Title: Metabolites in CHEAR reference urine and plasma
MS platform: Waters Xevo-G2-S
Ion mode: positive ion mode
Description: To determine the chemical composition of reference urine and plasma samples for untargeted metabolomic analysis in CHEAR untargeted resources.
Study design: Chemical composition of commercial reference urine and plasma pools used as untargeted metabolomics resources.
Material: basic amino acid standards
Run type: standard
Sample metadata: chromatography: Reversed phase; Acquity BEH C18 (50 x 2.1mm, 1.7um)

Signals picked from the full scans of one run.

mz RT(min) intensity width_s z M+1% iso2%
569.049 5.10 5.5e2 19 - - -
174.949 5.10 5.1e2 16 - - -
186.958 5.12 9.7e2 23 - - -
389.254 5.12 8.6e2 7 - - -
389.226 5.12 5.2e2 4 - - -
90.523 5.12 5.1e2 19 - - -
175.030 5.12 5.1e2 26 - - -
399.017 5.12 4.7e2 17 - - -
255.942 5.12 4.4e2 7 - - -
171.992 5.12 4.1e2 27 - - -
141.988 5.12 4.0e2 5 - - -
171.106 5.12 3.7e2 8 - - -
390.071 5.12 3.1e2 7 - - -
569.073 5.14 8.7e2 16 1 34 -
501.096 5.14 8.2e2 10 - - -
172.961 5.14 7.9e2 8 - - -
254.056 5.14 7.8e2 13 - - -
585.047 5.14 6.8e2 14 - - -
112.019 5.14 4.0e2 13 - - -
276.060 5.14 4.0e2 8 - - -
272.021 5.14 3.8e2 9 - - -
275.004 5.14 2.5e2 9 - - -
259.033 5.16 8.7e2 9 - - -
160.089 5.16 6.1e2 24 - - -
272.028 5.16 5.0e2 14 - - -
81.522 5.16 5.0e2 3 - - -
327.982 5.16 4.6e2 14 - - -
251.089 5.17 8.1e2 12 - - -
141.961 5.17 6.5e2 21 - - -
425.990 5.17 5.3e2 34 - - -
184.983 5.17 4.9e2 11 - - -
168.014 5.17 4.6e2 10 - - -
365.126 5.17 3.1e2 9 - - -
141.985 5.19 5.6e2 24 - - -
168.009 5.19 3.4e2 10 - - -
836.083 5.19 2.6e2 7 - - -
259.019 5.21 9.1e2 8 - - -
229.128 5.21 9.0e2 8 - - -
221.017 5.21 5.3e2 8 - - -
236.939 5.21 5.2e2 24 - - -
